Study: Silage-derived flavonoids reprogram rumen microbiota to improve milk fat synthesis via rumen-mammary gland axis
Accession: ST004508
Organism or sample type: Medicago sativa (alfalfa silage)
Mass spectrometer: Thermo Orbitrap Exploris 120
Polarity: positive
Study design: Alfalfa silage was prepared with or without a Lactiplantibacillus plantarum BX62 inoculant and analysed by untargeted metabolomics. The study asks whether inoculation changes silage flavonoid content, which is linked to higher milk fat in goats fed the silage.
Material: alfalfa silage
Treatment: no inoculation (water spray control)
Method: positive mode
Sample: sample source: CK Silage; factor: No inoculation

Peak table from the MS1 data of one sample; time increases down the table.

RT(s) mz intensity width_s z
322 582.4048 1.5e6 5 -
322 189.0908 1.5e6 4 -
322 443.3882 1.4e6 2 -
322 763.4895 1.4e6 3 -
322 149.0230 1.4e6 2 -
322 564.4622 1.4e6 3 -
322 599.4675 1.3e6 5 1
322 321.2420 1.3e6 4 -
323 691.3849 1.0e7 2 1
323 791.4369 5.8e6 2 1
323 547.4352 5.0e6 2 1
323 360.3258 4.4e6 2 1
323 521.4202 3.2e6 2 -
323 72.1494 2.2e6 3 -
323 428.2843 1.7e6 3 -
323 342.2998 1.5e6 3 -
323 784.5532 1.5e6 5 -
323 561.2866 2.5e6 3 -
323 803.4361 1.9e6 4 -
323 680.3529 1.8e6 4 -
323 843.6384 1.3e6 2 -
323 860.6666 4.1e6 3 1
323 549.4528 3.4e6 5 1
323 562.2922 2.2e6 3 -
323 415.3570 1.8e6 4 1
323 871.6837 1.3e6 4 -
324 368.3158 2.2e6 3 1
324 319.2994 1.6e6 3 -
324 799.6125 1.5e6 3 -
324 1125.5959 1.4e6 2 1
324 816.6404 6.7e6 2 1
324 375.3469 2.7e6 2 1
324 727.4207 2.0e6 2 1
324 564.2287 1.8e6 2 -
324 821.5959 1.7e6 2 1
324 687.3911 1.4e6 3 1
325 428.3159 7.8e6 4 1
325 777.4214 3.3e6 3 1
325 627.4626 2.3e6 3 -
325 314.2685 1.7e6 4 -
325 772.6143 6.3e6 3 1
325 611.4673 4.9e6 3 1
325 411.3620 3.3e6 7 -
325 97.0654 1.9e6 5 -
325 75.0400 1.8e6 2 -
326 377.3201 5.8e6 3 1
326 755.5859 2.0e6 3 -
326 697.4792 2.0e6 13 -
326 883.6437 1.9e6 3 1
326 393.3513 1.9e6 4 1
326 73.7063 1.3e6 1 -
326 867.6493 1.3e6 4 1
326 351.2681 8.4e6 3 1
326 805.4889 2.6e6 2 1
326 473.3177 2.0e6 3 1
326 549.4094 6.9e6 6 -
326 728.5878 6.5e6 3 1
326 711.5578 2.5e6 2 1
326 733.5445 2.0e6 3 1
326 382.3312 1.4e6 3 1
326 533.4141 1.4e6 3 1
327 73.7067 3.7e6 2 -
327 83.0854 1.5e6 15 -
327 73.8182 1.5e6 3 -
327 463.3781 8.8e6 3 1
328 347.2580 3.4e6 3 -
328 667.5351 2.7e6 3 1
328 598.4879 2.5e6 6 -
328 479.3725 2.4e6 3 1
328 803.4359 2.4e6 5 1
328 582.4882 2.0e6 3 1
328 712.5945 1.9e6 3 1
328 557.4555 1.7e6 3 1
328 501.2845 1.5e6 6 -
328 489.3940 1.3e6 2 1
328 696.4685 1.3e6 13 -
328 891.5238 1.2e6 3 1
328 625.3173 9.1e6 3 1
328 684.5619 6.7e6 3 1
328 689.5099 3.7e6 12 1
328 377.2836 3.6e6 2 1
328 643.4928 1.4e6 3 1
328 475.3780 6.4e6 3 1
328 817.5134 2.4e6 21 1
328 395.3671 1.5e6 2 1
328 376.2758 1.4e6 2 -
329 731.4168 8.7e6 3 1
329 429.3728 7.3e6 4 -
329 873.5335 3.0e6 3 -
329 396.3471 2.6e6 4 1
329 623.5088 2.1e6 3 1
329 413.3780 1.8e6 3 1
329 673.4801 1.6e6 20 -
329 97.0653 7.7e6 3 -
329 640.5358 6.6e6 3 1
329 668.5685 2.6e6 3 1
329 645.4921 2.4e6 3 1
329 324.3259 1.6e6 3 -
330 425.3778 5.6e6 3 1
330 407.3672 2.3e6 2 1
330 71.0377 1.5e6 3 -
330 607.2912 6.2e6 4 1
330 445.3675 5.7e6 3 -
330 601.4637 2.3e6 2 1
330 419.3153 2.2e6 4 1
330 579.4829 1.9e6 2 1
330 871.3665 1.4e6 11 -
331 875.5839 1.0e7 12 -
331 596.5091 7.1e6 2 1
331 817.4536 4.6e6 2 1
331 871.4280 4.4e6 13 1
331 624.5416 3.3e6 3 1
331 102.0912 2.8e6 2 -
331 887.5683 2.6e6 11 -
331 683.5243 2.1e6 3 1
331 717.5277 1.7e6 2 1
331 872.4002 1.5e6 12 -
331 651.3331 1.4e6 2 1
331 689.3688 1.6e6 6 1
332 80.0494 2.8e6 2 -
332 443.2944 5.2e6 3 1
332 557.4365 1.4e6 3 1
332 580.5141 3.1e6 2 1
332 552.4846 2.6e6 2 1
333 613.4825 2.6e6 3 1
333 841.4906 2.4e6 3 1
333 869.4823 1.5e6 6 1
334 663.4538 8.1e6 4 1
334 888.5699 1.7e6 12 -
334 404.3158 3.5e6 4 1
334 603.3333 2.5e6 5 -
334 432.3833 2.2e6 3 1
334 536.4875 1.4e6 3 -
335 591.3328 5.6e6 3 1
336 870.5657 6.4e6 7 -
336 97.1768 2.3e6 12 -
336 876.5892 1.5e6 12 -
336 1000.7895 1.5e6 3 1
336 321.3152 4.2e6 3 1
336 80.0494 2.7e6 5 -
336 75.0759 1.7e6 3 -
337 447.4037 1.7e6 3 -
337 587.4680 1.4e6 5 1
337 312.3259 4.6e6 3 1
337 1024.8276 2.9e6 5 1
337 463.3780 2.5e6 8 1
337 873.6898 1.9e6 13 -
337 871.6598 7.1e6 13 1
337 703.3854 5.4e6 4 1
337 719.4170 1.6e6 3 1
338 677.3703 4.1e6 3 1
338 691.3850 1.8e6 3 1
338 621.3070 6.4e6 2 1
338 535.4299 3.9e6 10 -
338 871.3986 2.6e6 12 -
338 729.4021 2.2e6 3 1
338 564.3050 1.6e6 2 -
338 487.3783 1.3e6 4 1
339 445.3676 7.8e6 10 1
339 683.5250 3.3e6 3 1
339 477.3937 2.3e6 4 1
339 505.3887 1.4e6 4 1
339 577.4827 4.8e6 3 1
339 447.3139 1.9e6 4 1
339 755.5207 4.4e6 10 1
339 557.6023 4.3e6 2 1
339 579.4987 3.4e6 4 1
339 627.6074 3.2e6 2 1
339 349.2738 2.4e6 8 1
339 575.6124 2.2e6 2 1
339 585.4287 1.6e6 8 1
339 427.3570 1.4e6 4 1
339 573.4527 1.3e6 6 1
339 519.4044 1.3e6 7 1
339 777.5811 1.2e6 10 1
340 779.5956 2.5e6 5 1
340 779.5218 2.4e6 10 1
340 465.3940 2.3e6 3 1
340 763.6008 2.1e6 10 -
340 571.4724 1.5e6 15 -
340 625.4833 1.4e6 5 1
340 427.3934 1.3e6 3 -
340 745.4344 1.3e6 4 1
340 275.2004 2.6e6 7 -
340 685.5372 2.6e6 4 1
341 783.5525 1.8e6 10 -
341 391.3570 1.7e6 3 1
341 833.5191 1.5e6 13 1
341 416.3074 1.4e6 3 -
341 489.3938 3.0e6 4 1
341 745.5916 1.9e6 9 1
341 569.2948 2.0e6 4 1
341 451.3781 1.5e6 3 1
342 613.4828 6.0e6 4 1
342 604.5373 2.2e6 13 1
342 583.4734 1.5e6 4 1
343 695.4648 3.2e6 14 1
343 347.2580 3.0e6 8 -
343 525.4515 2.6e6 3 1
343 578.5223 2.5e6 13 -
343 673.4798 1.7e6 13 -
343 461.3991 1.5e6 4 1
344 621.3070 3.0e6 2 -
344 589.4833 5.8e6 5 1
345 605.4779 3.2e6 5 1
345 656.4228 7.2e6 4 1
345 654.4073 6.8e6 3 1
345 449.3416 4.8e6 4 1
345 88.0755 2.0e6 15 -
345 74.0600 1.7e6 3 -
345 587.4676 1.7e6 5 1
345 100.0755 1.5e6 14 -
346 144.1018 3.5e6 12 1
346 449.3989 2.3e6 4 1
346 585.4881 1.5e6 8 -
346 352.3574 2.9e6 3 1
346 331.0812 2.2e6 13 1
347 415.3572 7.2e6 4 -
347 723.5562 1.6e6 4 1
347 671.4655 1.4e6 13 -
347 76.3892 1.2e6 9 -
348 599.5034 1.0e7 13 1
348 709.4801 9.9e6 16 1
348 577.5183 7.2e6 13 -
348 597.4880 5.8e6 13 1
348 603.5346 4.6e6 13 -
348 715.5270 4.5e6 13 1
348 527.4673 4.5e6 4 1
348 601.5188 4.3e6 12 1
348 416.3630 3.8e6 4 1
348 697.4799 2.3e6 13 -
348 747.6071 1.9e6 13 1
348 549.4885 1.6e6 13 1
348 509.4567 1.5e6 4 1
348 818.5160 1.4e6 14 -
348 533.4562 1.3e6 6 1
348 391.3571 2.1e6 4 1
349 817.5135 2.9e6 13 -
349 705.4013 5.0e6 5 1
349 85.0761 3.4e6 2 -
350 393.3153 1.9e6 4 1
350 479.4097 1.6e6 4 1
350 79.0211 6.3e6 12 -
350 788.6169 1.8e6 6 1
351 419.3521 2.1e6 4 1
351 834.5403 2.0e6 6 1
351 774.6009 1.5e6 5 1
351 754.5384 5.8e6 5 1
351 758.5684 4.6e6 5 1
352 756.5545 9.8e6 4 1
352 760.5847 4.0e6 5 1
352 503.4099 2.1e6 4 1
352 74.0964 8.8e6 7 1
352 621.3076 5.3e6 3 1
352 277.2162 3.5e6 7 1
352 132.1018 3.4e6 11 1
352 607.2920 3.0e6 4 1
352 563.3022 1.8e6 3 1
353 85.0759 8.9e6 3 -
353 728.5228 4.0e6 7 1
353 99.0552 3.7e6 2 -
353 702.5077 2.3e6 5 1
353 76.0393 2.3e6 3 -
353 118.0862 1.4e6 12 -
353 704.5228 5.2e6 4 1
353 548.4678 4.3e6 3 1
353 733.4781 4.1e6 3 1
353 707.4627 2.8e6 4 1
353 839.4952 2.6e6 4 1
353 274.2741 2.5e6 7 1
353 74.0600 2.3e6 2 -
353 520.4365 1.8e6 3 1
353 726.5073 1.6e6 5 1
353 855.5009 1.4e6 3 1
353 601.5017 1.3e6 2 -
354 256.2635 3.5e6 4 -
354 142.1226 1.8e6 6 -
354 280.2635 3.3e6 3 1
354 731.4616 2.5e6 5 1
354 549.2502 1.5e6 4 1
354 577.4235 2.6e6 3 1
354 324.2896 2.0e6 4 1
354 318.3005 1.4e6 7 1
354 609.2713 1.4e6 3 -
355 525.3920 4.9e6 3 1
356 338.2668 2.1e6 4 1
358 597.0116 2.9e6 3 -
358 679.0148 1.5e6 3 -
